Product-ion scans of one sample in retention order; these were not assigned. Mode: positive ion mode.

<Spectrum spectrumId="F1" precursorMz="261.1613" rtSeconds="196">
<mz_values>131.025 135.116 135.867 136.120 145.105 147.112 153.128 157.101 161.061 161.110 163.109 173.096 181.121 182.123 203.115 224.103 229.123 246.163</mz_values>
<intensity_values>6.6 11.1 7.2 6.6 6.4 7.1 10.1 8.2 12.8 6.8 10.0 6.7 100.0 20.5 7.1 7.6 24.8 7.1</intensity_values>
</Spectrum>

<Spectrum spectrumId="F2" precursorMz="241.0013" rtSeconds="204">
<mz_values>85.881 103.956 106.999 118.985 162.974 165.090 166.133 167.065 168.046 175.108 177.030 180.986 183.038 189.124 199.000 200.105 201.024 203.102</mz_values>
<intensity_values>6.9 6.4 6.9 6.4 100.0 7.3 7.9 6.7 7.0 6.7 8.6 23.1 9.2 8.2 8.4 8.4 8.2 15.3</intensity_values>
</Spectrum>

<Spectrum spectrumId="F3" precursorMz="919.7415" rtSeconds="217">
<mz_values>138.089 213.129 307.121 367.302 371.287 389.305 433.333 434.342 451.153 451.340 452.344 453.347 453.960 455.267 491.341 492.334 644.647 730.268</mz_values>
<intensity_values>16.1 16.1 19.2 17.0 16.7 28.5 24.5 28.8 16.4 100.0 26.3 23.5 16.4 16.7 35.0 16.4 19.8 17.0</intensity_values>
</Spectrum>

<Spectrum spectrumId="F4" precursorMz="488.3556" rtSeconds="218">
<mz_values>110.969 149.070 166.051 180.107 198.098 220.108 253.198 333.100 361.155 371.151 373.098 390.132 400.172 413.180 422.073 461.321 470.099 486.214</mz_values>
<intensity_values>19.3 19.7 19.3 19.3 18.8 23.4 20.1 19.3 18.8 19.7 23.9 19.3 20.1 20.9 23.9 100.0 27.2 35.2</intensity_values>
</Spectrum>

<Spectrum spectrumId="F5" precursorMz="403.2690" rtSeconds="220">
<mz_values>114.920 145.083 173.130 175.105 194.102 226.071 254.022 265.163 286.949 293.288 301.068 341.165 343.219 363.235 365.248 367.087 400.710 401.225</mz_values>
<intensity_values>80.0 67.2 84.3 71.4 65.7 68.6 67.2 67.2 70.0 78.6 81.4 80.0 72.9 82.9 72.9 67.2 94.3 100.0</intensity_values>
</Spectrum>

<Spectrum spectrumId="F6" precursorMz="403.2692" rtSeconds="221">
<mz_values>125.058 141.049 149.099 189.121 207.140 211.055 225.120 239.142 244.101 269.112 308.031 317.137 327.152 339.157 359.222 362.079 383.190 385.244</mz_values>
<intensity_values>70.3 71.6 68.9 70.3 100.0 68.9 68.9 73.0 67.6 70.3 79.7 77.0 75.7 75.7 70.3 67.6 77.0 81.1</intensity_values>
</Spectrum>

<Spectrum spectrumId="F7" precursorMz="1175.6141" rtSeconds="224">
<mz_values>159.088 187.036 252.130 271.186 321.195 349.188 350.182 351.198 368.229 369.233 432.145 531.291 566.119 761.276 780.305 808.365 1084.428 1157.522</mz_values>
<intensity_values>7.6 8.4 8.6 8.3 12.7 10.3 13.1 20.5 100.0 16.7 7.6 7.7 7.6 7.6 8.9 12.2 8.8 11.2</intensity_values>
</Spectrum>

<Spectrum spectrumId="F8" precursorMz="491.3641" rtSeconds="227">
<mz_values>122.990 125.977 164.919 217.122 235.130 248.028 252.068 288.916 303.147 331.164 336.980 354.166 364.894 418.385 440.150 444.360 461.330 462.129</mz_values>
<intensity_values>74.6 67.6 78.9 64.8 74.6 67.6 64.8 90.2 63.4 67.6 67.6 63.4 63.4 83.1 78.9 67.6 100.0 66.2</intensity_values>
</Spectrum>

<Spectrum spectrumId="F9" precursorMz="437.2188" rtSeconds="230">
<mz_values>140.051 167.068 194.196 206.116 208.112 271.917 273.146 280.157 289.182 330.990 333.101 337.909 349.921 360.171 362.140 397.175 417.065 419.844</mz_values>
<intensity_values>64.9 66.2 68.9 64.9 75.7 64.9 67.6 67.6 66.2 66.2 73.0 68.9 70.3 67.6 100.0 81.1 66.2 71.6</intensity_values>
</Spectrum>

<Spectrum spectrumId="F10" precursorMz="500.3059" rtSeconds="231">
<mz_values>120.023 131.087 145.095 150.134 173.057 201.081 251.096 258.085 258.152 262.087 326.192 348.125 359.257 360.261 377.118 387.112 437.199 498.684</mz_values>
<intensity_values>9.3 8.6 8.6 8.1 8.6 11.5 8.6 8.8 7.9 8.6 9.3 9.6 100.0 29.5 9.9 8.4 9.9 8.6</intensity_values>
</Spectrum>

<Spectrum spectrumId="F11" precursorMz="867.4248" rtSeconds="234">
<mz_values>271.229 312.097 349.107 415.059 418.036 437.193 437.279 453.165 454.170 455.174 580.097 609.159 630.163 714.240 750.662 766.773 791.609 849.711</mz_values>
<intensity_values>9.4 7.3 6.7 6.5 6.2 18.8 6.7 100.0 32.8 13.5 6.4 7.0 7.4 8.5 6.5 7.1 7.6 6.8</intensity_values>
</Spectrum>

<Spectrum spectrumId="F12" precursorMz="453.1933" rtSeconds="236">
<mz_values>95.084 174.140 175.155 187.053 209.078 249.079 295.192 311.256 312.258 313.677 321.715 384.063 397.304 415.319 433.328 436.280 442.315 451.186</mz_values>
<intensity_values>36.0 27.4 39.6 28.7 29.9 35.4 28.0 100.0 50.6 29.3 30.5 37.8 46.9 53.6 61.0 29.3 29.3 29.3</intensity_values>
</Spectrum>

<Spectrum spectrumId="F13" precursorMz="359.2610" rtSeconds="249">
<mz_values>119.085 125.016 129.073 143.849 185.019 204.895 215.176 243.138 259.199 275.171 279.208 304.080 320.121 329.207 339.182 342.209 345.205 357.205</mz_values>
<intensity_values>34.5 31.0 31.0 33.1 39.5 36.6 31.7 31.7 31.0 38.0 35.2 32.4 33.8 32.4 36.6 35.2 36.6 100.0</intensity_values>
</Spectrum>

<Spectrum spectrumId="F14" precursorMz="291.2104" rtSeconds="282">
<mz_values>107.085 109.100 136.975 160.128 165.166 211.096 232.121 237.166 246.127 247.129 248.138 249.072 262.136 269.145 271.132 272.192 289.130 289.179</mz_values>
<intensity_values>16.3 19.5 16.0 25.4 16.0 16.3 29.3 20.9 45.9 16.0 48.9 17.6 100.0 26.4 18.2 20.2 31.6 46.6</intensity_values>
</Spectrum>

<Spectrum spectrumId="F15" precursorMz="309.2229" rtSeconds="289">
<mz_values>121.063 158.829 161.097 165.084 194.126 203.049 206.131 209.112 215.175 221.084 235.128 236.130 237.137 247.181 249.181 291.191 292.197 293.931</mz_values>
<intensity_values>29.2 9.8 9.1 7.4 18.6 8.1 9.4 14.4 11.7 7.5 100.0 11.1 7.8 9.2 8.3 15.2 7.4 7.2</intensity_values>
</Spectrum>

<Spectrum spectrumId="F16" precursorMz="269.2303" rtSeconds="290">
<mz_values>105.066 135.115 142.130 143.090 159.115 163.116 167.111 167.138 181.121 183.137 205.194 215.177 223.208 233.189 251.200 251.250 251.281 252.201</mz_values>
<intensity_values>7.9 13.0 8.2 7.4 10.3 11.5 12.6 11.3 14.1 18.1 13.9 13.2 10.8 7.6 100.0 7.8 8.3 29.2</intensity_values>
</Spectrum>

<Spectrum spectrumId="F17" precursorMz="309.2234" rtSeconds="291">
<mz_values>121.062 122.064 165.089 179.098 194.126 195.132 209.116 223.130 235.130 236.132 237.136 249.145 264.203 275.200 291.151 291.191 292.198 307.150</mz_values>
<intensity_values>49.3 3.9 12.8 3.4 35.8 6.0 8.7 8.6 100.0 7.0 4.4 7.1 5.6 3.9 3.4 19.3 6.5 4.3</intensity_values>
</Spectrum>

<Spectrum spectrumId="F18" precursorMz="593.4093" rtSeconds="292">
<mz_values>119.086 145.097 193.096 223.134 235.130 291.208 292.198 307.159 309.202 310.208 325.172 329.213 373.073 403.170 461.126 528.366 575.367 591.312</mz_values>
<intensity_values>9.4 7.4 9.5 6.5 31.6 7.0 8.9 7.0 100.0 22.8 9.9 6.9 8.8 6.9 6.8 7.1 6.9 7.3</intensity_values>
</Spectrum>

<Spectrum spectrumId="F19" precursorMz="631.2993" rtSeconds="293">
<mz_values>217.088 238.968 368.654 390.148 465.226 481.257 495.238 509.254 510.254 529.280 537.245 538.251 544.253 545.266 545.770 560.255 581.225 628.231</mz_values>
<intensity_values>34.5 38.4 33.1 39.7 37.1 49.0 35.1 85.5 37.1 45.0 100.0 37.1 42.4 72.9 35.1 48.4 38.4 39.1</intensity_values>
</Spectrum>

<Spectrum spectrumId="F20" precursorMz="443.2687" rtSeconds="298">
<mz_values>119.084 130.067 138.095 193.082 197.101 201.128 235.130 289.075 308.155 310.150 345.126 382.896 383.216 384.219 385.216 388.112 440.440 441.289</mz_values>
<intensity_values>33.0 26.1 29.5 27.3 33.5 27.8 27.3 34.6 26.7 29.5 33.0 30.1 47.1 100.0 34.1 35.2 25.6 64.2</intensity_values>
</Spectrum>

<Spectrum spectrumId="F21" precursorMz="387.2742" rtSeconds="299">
<mz_values>95.083 149.089 195.109 207.098 211.058 223.123 231.906 291.197 296.690 307.157 308.173 309.202 310.157 310.206 341.089 345.170 346.102 385.227</mz_values>
<intensity_values>8.8 8.8 8.6 17.2 9.6 9.0 9.2 9.4 8.8 15.7 10.1 100.0 9.4 30.8 9.8 9.2 9.9 10.5</intensity_values>
</Spectrum>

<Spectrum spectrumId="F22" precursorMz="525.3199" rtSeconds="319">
<mz_values>124.997 171.062 184.071 197.079 238.098 337.190 350.865 427.238 434.248 434.305 434.852 435.253 437.234 451.234 477.185 507.270 522.348 523.338</mz_values>
<intensity_values>38.6 42.4 100.0 42.4 39.4 38.6 42.4 63.6 54.5 40.9 40.9 97.7 95.4 40.9 41.7 51.5 90.9 54.5</intensity_values>
</Spectrum>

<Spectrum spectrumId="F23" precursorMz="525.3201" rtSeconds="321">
<mz_values>139.011 184.073 185.071 320.126 354.891 388.300 404.845 431.163 434.245 435.252 436.244 437.227 448.261 478.257 495.273 507.274 508.287 522.357</mz_values>
<intensity_values>39.1 64.7 49.6 43.6 38.4 47.4 38.4 39.9 85.0 71.4 38.4 44.4 54.9 41.3 60.9 100.0 65.4 51.9</intensity_values>
</Spectrum>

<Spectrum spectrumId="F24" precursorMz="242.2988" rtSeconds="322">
<mz_values>111.075 124.031 157.975 159.995 162.972 163.979 165.069 180.951 180.982 181.114 182.986 193.192 195.175 199.031 226.171 229.075 239.205 240.059</mz_values>
<intensity_values>32.5 31.9 33.1 28.8 100.0 23.8 34.4 31.9 60.0 26.9 30.6 28.1 25.6 26.9 33.8 26.2 31.2 26.9</intensity_values>
</Spectrum>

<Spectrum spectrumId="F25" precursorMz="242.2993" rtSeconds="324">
<mz_values>124.906 143.994 151.002 153.058 162.972 163.976 164.157 164.963 165.112 168.063 180.982 182.972 187.088 209.099 212.210 223.111 223.141 227.043</mz_values>
<intensity_values>20.3 14.8 14.2 15.8 100.0 16.5 15.2 13.2 13.9 16.1 25.8 14.5 14.2 18.7 13.9 13.2 19.4 21.0</intensity_values>
</Spectrum>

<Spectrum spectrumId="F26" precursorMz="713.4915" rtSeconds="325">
<mz_values>131.052 153.090 165.051 183.066 226.946 236.920 262.105 375.806 385.185 407.167 414.204 414.289 421.188 441.074 441.296 633.271 634.271 671.999</mz_values>
<intensity_values>77.8 63.9 59.7 72.2 65.3 61.1 62.5 66.6 83.3 59.7 87.5 62.5 61.1 62.5 69.4 100.0 72.2 62.5</intensity_values>
</Spectrum>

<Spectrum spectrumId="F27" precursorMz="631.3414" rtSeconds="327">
<mz_values>166.119 168.136 184.080 196.131 198.164 212.129 236.137 294.886 297.187 299.242 355.191 365.154 367.245 451.661 576.054 595.321 597.326 629.296</mz_values>
<intensity_values>84.7 82.6 60.2 50.0 51.0 57.1 53.0 52.0 52.0 52.0 50.0 60.2 51.0 49.0 50.0 100.0 66.3 57.1</intensity_values>
</Spectrum>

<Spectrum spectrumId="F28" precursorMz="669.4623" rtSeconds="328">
<mz_values>133.103 251.012 268.066 288.131 299.160 326.071 362.171 371.168 379.220 419.343 491.970 519.690 551.227 567.204 591.328 623.714 629.233 667.457</mz_values>
<intensity_values>56.0 60.0 70.6 58.7 57.3 65.3 56.0 57.3 62.6 66.7 74.7 68.0 100.0 61.3 58.7 69.3 80.0 74.7</intensity_values>
</Spectrum>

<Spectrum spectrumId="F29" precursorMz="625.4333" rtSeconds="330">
<mz_values>105.070 157.055 231.100 443.229 447.164 456.206 459.728 492.275 533.257 539.294 555.277 558.992 560.753 575.252 585.300 589.941 606.975 608.275</mz_values>
<intensity_values>45.8 50.0 53.2 46.9 50.0 46.9 57.3 53.2 47.9 52.1 100.0 49.0 52.1 50.0 51.0 53.2 53.2 60.4</intensity_values>
</Spectrum>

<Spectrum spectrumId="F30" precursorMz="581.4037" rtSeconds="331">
<mz_values>111.046 163.070 170.092 237.162 262.108 285.190 307.185 354.108 359.245 361.179 392.661 427.933 435.707 469.263 493.693 503.866 535.285 579.263</mz_values>
<intensity_values>73.7 78.9 78.9 100.0 71.9 78.9 70.2 78.9 73.7 89.4 85.9 85.9 87.7 84.2 71.9 68.4 68.4 70.2</intensity_values>
</Spectrum>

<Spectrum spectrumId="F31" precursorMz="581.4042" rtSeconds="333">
<mz_values>198.144 201.091 207.135 265.252 289.227 324.825 329.198 337.098 354.703 373.252 416.796 439.149 452.947 462.844 505.261 519.015 521.316 528.488</mz_values>
<intensity_values>71.0 74.2 67.7 74.2 85.5 85.5 100.0 74.2 87.1 100.0 77.4 83.9 67.7 100.0 83.9 90.3 77.4 71.0</intensity_values>
</Spectrum>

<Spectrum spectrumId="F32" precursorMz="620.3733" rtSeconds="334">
<mz_values>107.084 162.058 163.116 179.042 244.920 272.112 288.155 311.142 331.215 355.163 356.165 369.172 504.049 529.412 547.253 613.256 617.348 618.364</mz_values>
<intensity_values>18.5 15.2 16.5 16.8 16.5 16.8 20.8 15.2 16.8 100.0 26.4 15.5 19.5 15.8 16.5 19.1 27.7 17.8</intensity_values>
</Spectrum>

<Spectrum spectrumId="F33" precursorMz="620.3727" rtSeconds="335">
<mz_values>105.072 136.100 181.905 207.124 266.115 288.151 338.663 347.855 355.159 356.171 360.166 480.839 498.221 521.225 536.271 597.339 617.370 618.327</mz_values>
<intensity_values>21.6 18.8 20.8 21.6 99.2 25.9 24.3 21.2 100.0 26.3 23.9 20.0 32.2 20.4 21.2 19.2 19.6 19.2</intensity_values>
</Spectrum>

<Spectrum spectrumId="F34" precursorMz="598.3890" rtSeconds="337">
<mz_values>134.095 135.098 229.101 244.133 245.136 246.139 348.223 355.222 356.229 369.201 509.295 522.256 536.275 537.285</mz_values>
<intensity_values>9.9 4.2 3.4 100.0 24.6 6.3 3.0 40.9 9.0 3.1 5.7 3.4 10.6 3.7</intensity_values>
</Spectrum>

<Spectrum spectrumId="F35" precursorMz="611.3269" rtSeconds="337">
<mz_values>375.153 421.244 451.216 465.228 466.242 479.244 494.258 523.231 538.253 539.262 541.224 551.279 565.283 567.297 568.311 569.267 570.271 579.254</mz_values>
<intensity_values>34.4 46.5 31.2 63.3 27.5 30.7 42.8 28.4 100.0 32.6 33.0 35.4 43.8 83.8 27.9 32.6 27.5 28.8</intensity_values>
</Spectrum>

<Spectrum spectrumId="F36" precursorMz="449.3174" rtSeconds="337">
<mz_values>111.039 117.068 162.971 189.046 189.126 200.093 237.141 269.149 332.227 338.268 340.160 349.219 350.801 373.160 387.869 396.127 445.432 447.173</mz_values>
<intensity_values>64.6 74.2 74.2 100.0 62.9 59.7 56.5 71.0 67.8 58.1 69.4 69.4 66.2 82.3 61.3 79.1 58.1 88.7</intensity_values>
</Spectrum>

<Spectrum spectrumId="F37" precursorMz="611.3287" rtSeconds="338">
<mz_values>407.227 421.239 422.238 451.210 465.228 466.232 479.243 493.267 494.265 495.264 523.234 538.257 539.261 551.263 552.264 565.281 567.295 568.303</mz_values>
<intensity_values>13.2 21.1 19.5 14.9 50.9 35.4 23.7 16.4 24.4 15.4 14.1 100.0 57.8 19.8 11.7 29.6 98.8 29.5</intensity_values>
</Spectrum>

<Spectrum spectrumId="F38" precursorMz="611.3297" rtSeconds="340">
<mz_values>421.238 422.241 451.209 465.227 466.230 467.234 479.243 493.261 494.266 523.230 537.246 538.256 539.258 551.262 565.279 566.286 567.297 568.300</mz_values>
<intensity_values>22.4 10.6 20.8 42.0 25.9 10.0 14.5 9.3 26.5 12.4 14.7 100.0 43.4 13.1 28.2 15.2 84.9 29.1</intensity_values>
</Spectrum>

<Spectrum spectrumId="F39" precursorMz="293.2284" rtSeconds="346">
<mz_values>95.085 125.095 135.115 139.111 160.128 179.964 190.139 199.157 201.119 204.119 204.139 208.099 209.133 211.118 230.135 256.117 273.221 291.189</mz_values>
<intensity_values>36.9 44.2 37.7 38.4 50.0 34.1 39.1 36.9 33.3 33.3 34.1 41.3 35.5 33.3 35.5 40.6 50.7 100.0</intensity_values>
</Spectrum>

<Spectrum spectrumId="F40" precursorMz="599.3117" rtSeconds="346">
<mz_values>160.990 163.070 209.044 217.117 244.131 263.123 296.114 302.130 303.117 309.805 373.271 448.229 521.250 522.253 535.269 536.275 537.278 596.255</mz_values>
<intensity_values>10.7 10.2 7.8 11.3 29.3 10.5 8.8 8.6 7.8 8.8 8.6 11.9 10.5 14.3 13.1 100.0 42.8 12.9</intensity_values>
</Spectrum>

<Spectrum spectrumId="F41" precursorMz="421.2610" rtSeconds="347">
<mz_values>137.030 137.098 143.087 191.106 201.091 221.064 221.097 222.113 223.101 267.187 288.922 289.139 341.074 342.862 355.671 358.144 360.226 419.284</mz_values>
<intensity_values>69.1 70.6 76.5 61.8 69.1 80.9 64.7 70.6 77.9 63.2 67.7 67.7 61.8 61.8 100.0 63.2 66.1 88.2</intensity_values>
</Spectrum>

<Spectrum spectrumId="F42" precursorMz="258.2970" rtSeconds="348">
<mz_values>135.117 175.114 177.124 178.903 178.938 179.065 179.959 185.015 190.161 203.023 208.107 213.115 219.065 219.114 238.214 243.033 256.262 256.299</mz_values>
<intensity_values>19.8 22.3 23.4 30.0 19.8 26.4 22.3 20.8 21.3 21.8 26.4 24.4 32.0 28.9 20.3 20.8 35.0 100.0</intensity_values>
</Spectrum>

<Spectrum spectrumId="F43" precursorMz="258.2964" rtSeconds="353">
<mz_values>107.086 110.104 119.088 141.161 151.112 160.017 165.160 165.949 170.029 171.898 178.985 179.961 195.063 201.853 207.164 210.067 240.264 256.299</mz_values>
<intensity_values>29.1 27.8 32.5 27.2 27.2 38.4 37.1 36.4 31.8 29.8 34.4 29.8 29.8 29.8 29.1 37.7 29.8 100.0</intensity_values>
</Spectrum>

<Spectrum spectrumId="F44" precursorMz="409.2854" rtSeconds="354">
<mz_values>131.086 137.130 207.098 211.089 221.153 221.985 246.114 249.074 278.039 297.135 319.129 321.155 326.128 357.662 369.058 371.163 407.220 407.311</mz_values>
<intensity_values>46.3 42.6 49.1 73.2 41.7 60.2 42.6 45.4 44.5 41.7 49.1 49.1 51.9 50.9 46.3 56.5 100.0 43.5</intensity_values>
</Spectrum>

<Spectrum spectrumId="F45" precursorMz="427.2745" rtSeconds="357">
<mz_values>119.088 159.114 169.073 194.095 200.152 204.224 226.950 235.134 250.120 295.213 307.205 349.147 364.188 365.891 367.223 368.225 375.142 407.170</mz_values>
<intensity_values>8.8 7.8 8.1 8.9 9.6 8.8 9.4 7.8 7.5 8.1 8.0 8.0 8.5 8.3 100.0 31.9 8.0 10.8</intensity_values>
</Spectrum>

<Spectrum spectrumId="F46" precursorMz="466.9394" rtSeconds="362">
<mz_values>107.084 124.970 132.974 134.969 136.971 183.999 185.995 186.994 219.973 233.158 255.943 257.946 258.948 259.945 277.973 426.928 463.914 464.911</mz_values>
<intensity_values>9.7 15.3 28.4 11.7 11.7 33.6 30.5 12.6 10.2 11.0 12.1 53.5 27.2 38.5 14.8 11.7 14.1 100.0</intensity_values>
</Spectrum>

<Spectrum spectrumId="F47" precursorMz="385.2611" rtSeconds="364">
<mz_values>125.135 133.063 143.092 143.871 155.084 186.129 197.114 206.020 247.127 247.162 268.131 285.256 293.960 297.142 307.177 308.210 309.207 383.216</mz_values>
<intensity_values>40.0 58.3 37.4 45.2 39.1 39.1 40.9 40.9 38.3 49.6 38.3 39.1 46.1 100.0 40.9 38.3 45.2 60.0</intensity_values>
</Spectrum>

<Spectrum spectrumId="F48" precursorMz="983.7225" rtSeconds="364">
<mz_values>205.018 294.933 309.133 342.958 351.218 352.973 381.202 412.920 446.069 448.877 479.839 525.307 549.018 641.920 743.268 757.408 791.343 979.527</mz_values>
<intensity_values>76.8 78.5 76.8 73.2 73.2 82.1 91.1 87.5 83.9 78.5 100.0 75.0 75.0 78.5 78.5 94.7 73.2 94.7</intensity_values>
</Spectrum>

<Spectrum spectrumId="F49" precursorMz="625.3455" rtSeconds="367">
<mz_values>421.237 465.225 466.236 467.199 494.257 523.231 537.248 538.257 539.258 540.261 551.266 553.274 579.299 580.298 581.307 582.317 583.307 623.247</mz_values>
<intensity_values>16.0 43.6 28.2 15.4 38.0 20.4 36.3 100.0 63.5 16.1 22.9 30.5 42.3 24.3 95.0 43.5 18.9 20.3</intensity_values>
</Spectrum>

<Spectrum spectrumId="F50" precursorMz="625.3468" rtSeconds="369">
<mz_values>421.239 465.227 466.231 494.266 523.237 535.269 537.245 538.255 539.260 540.261 551.260 552.265 553.278 554.279 579.293 580.299 581.310 582.314</mz_values>
<intensity_values>16.5 33.5 18.8 23.5 9.0 9.4 20.0 100.0 30.8 9.7 22.8 13.3 21.3 13.5 23.4 9.9 79.4 35.8</intensity_values>
</Spectrum>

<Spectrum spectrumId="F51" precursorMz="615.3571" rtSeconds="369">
<mz_values>156.034 259.135 267.083 275.054 277.104 317.209 355.140 393.186 395.190 437.263 438.271 463.239 464.241 597.299 598.306 599.307 612.277 613.291</mz_values>
<intensity_values>15.0 19.9 16.6 14.0 13.5 18.1 15.0 35.2 18.9 55.7 15.5 18.9 15.8 100.0 61.7 18.1 16.1 21.5</intensity_values>
</Spectrum>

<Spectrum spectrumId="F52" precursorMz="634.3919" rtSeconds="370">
<mz_values>138.062 226.952 232.159 249.168 264.138 279.143 280.128 288.153 316.136 349.159 360.175 369.179 461.226 480.154 524.788 567.203 601.768 631.283</mz_values>
<intensity_values>55.9 65.1 44.9 45.9 52.3 44.0 47.7 81.6 48.6 52.3 43.1 100.0 43.1 48.6 49.5 41.3 50.4 54.1</intensity_values>
</Spectrum>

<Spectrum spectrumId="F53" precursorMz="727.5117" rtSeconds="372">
<mz_values>164.083 165.129 166.960 221.937 226.946 278.986 292.127 294.902 375.184 392.277 445.275 455.207 508.180 583.859 588.823 641.385 652.150 725.326</mz_values>
<intensity_values>66.1 100.0 91.5 76.2 77.9 62.7 67.8 72.9 66.1 77.9 67.8 77.9 69.5 71.2 86.4 64.4 83.0 93.2</intensity_values>
</Spectrum>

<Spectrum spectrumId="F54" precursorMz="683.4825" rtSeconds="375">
<mz_values>105.074 175.069 209.125 249.130 271.170 281.100 283.840 337.101 344.167 370.194 383.147 395.242 401.226 411.841 479.164 572.337 602.573 678.793</mz_values>
<intensity_values>87.1 69.3 83.8 75.8 79.0 72.6 69.3 67.7 77.4 67.7 80.6 75.8 100.0 72.6 82.3 85.5 74.1 74.1</intensity_values>
</Spectrum>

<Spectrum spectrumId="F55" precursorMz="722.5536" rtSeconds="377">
<mz_values>137.028 207.109 245.119 247.205 263.078 365.138 385.245 424.181 437.228 446.258 505.287 510.246 538.092 552.156 576.855 593.323 607.150 619.372</mz_values>
<intensity_values>85.2 68.8 100.0 67.2 73.8 83.6 90.1 67.2 98.3 80.3 75.4 65.6 67.2 67.2 72.1 67.2 68.8 75.4</intensity_values>
</Spectrum>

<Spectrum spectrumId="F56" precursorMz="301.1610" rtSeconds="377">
<mz_values>136.932 137.130 147.107 157.103 179.967 195.144 207.066 219.136 226.021 233.146 238.165 240.988 258.280 259.158 263.918 270.015 285.216 286.114</mz_values>
<intensity_values>76.5 69.1 80.9 64.7 83.8 100.0 86.7 69.1 79.4 64.7 72.1 95.6 91.2 64.7 75.0 76.5 75.0 64.7</intensity_values>
</Spectrum>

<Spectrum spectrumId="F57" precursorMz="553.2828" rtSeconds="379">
<mz_values>208.125 233.091 241.185 301.142 317.265 442.688 451.180 480.206 481.208 507.227 509.243 525.249 526.247 533.499 543.358 550.325 551.264 551.356</mz_values>
<intensity_values>9.8 10.0 8.9 10.0 10.4 9.1 12.5 8.9 12.1 24.9 9.1 9.5 9.8 9.7 10.9 9.3 52.6 100.0</intensity_values>
</Spectrum>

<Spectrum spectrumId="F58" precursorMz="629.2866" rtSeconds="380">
<mz_values>301.139 343.230 357.158 364.282 397.156 424.888 465.208 483.232 516.794 522.257 523.259 549.239 550.248 551.260 591.187 625.025 626.293 627.292</mz_values>
<intensity_values>39.1 22.7 24.1 22.3 23.2 35.5 27.3 24.1 24.1 100.0 32.3 23.6 46.8 28.6 25.5 22.7 44.6 22.3</intensity_values>
</Spectrum>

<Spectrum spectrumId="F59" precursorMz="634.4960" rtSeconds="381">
<mz_values>171.111 186.097 209.116 265.154 303.137 310.959 337.225 362.924 384.180 414.794 430.917 457.124 467.182 521.210 590.819 617.313 617.434 631.525</mz_values>
<intensity_values>58.8 72.9 62.4 55.3 51.8 48.2 49.4 60.0 49.4 50.6 45.9 55.3 45.9 49.4 47.1 100.0 48.2 54.1</intensity_values>
</Spectrum>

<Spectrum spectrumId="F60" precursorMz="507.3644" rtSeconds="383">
<mz_values>155.069 161.053 213.106 274.137 291.087 364.792 364.997 400.651 436.251 447.159 459.966 462.313 465.274 486.335 504.241 504.307 504.343 505.315</mz_values>
<intensity_values>42.7 39.8 44.7 43.7 39.8 45.6 40.8 46.6 39.8 40.8 41.7 48.5 46.6 40.8 42.7 46.6 40.8 100.0</intensity_values>
</Spectrum>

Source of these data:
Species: Cyanobacteria
Mass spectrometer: maXis
Preparation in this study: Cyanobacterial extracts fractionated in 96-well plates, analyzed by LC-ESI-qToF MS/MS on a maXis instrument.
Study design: A library of chromatographic fractions from cyanobacteria collections was profiled by LC-MS/MS for molecular networking and natural product discovery. Runs are plate-well fractions plus DMSO and solvent blanks; no treatment comparison is designed.
Method: LC-ESI-qToF MS/MS, maXis
Title: Cyanobacteria
Repository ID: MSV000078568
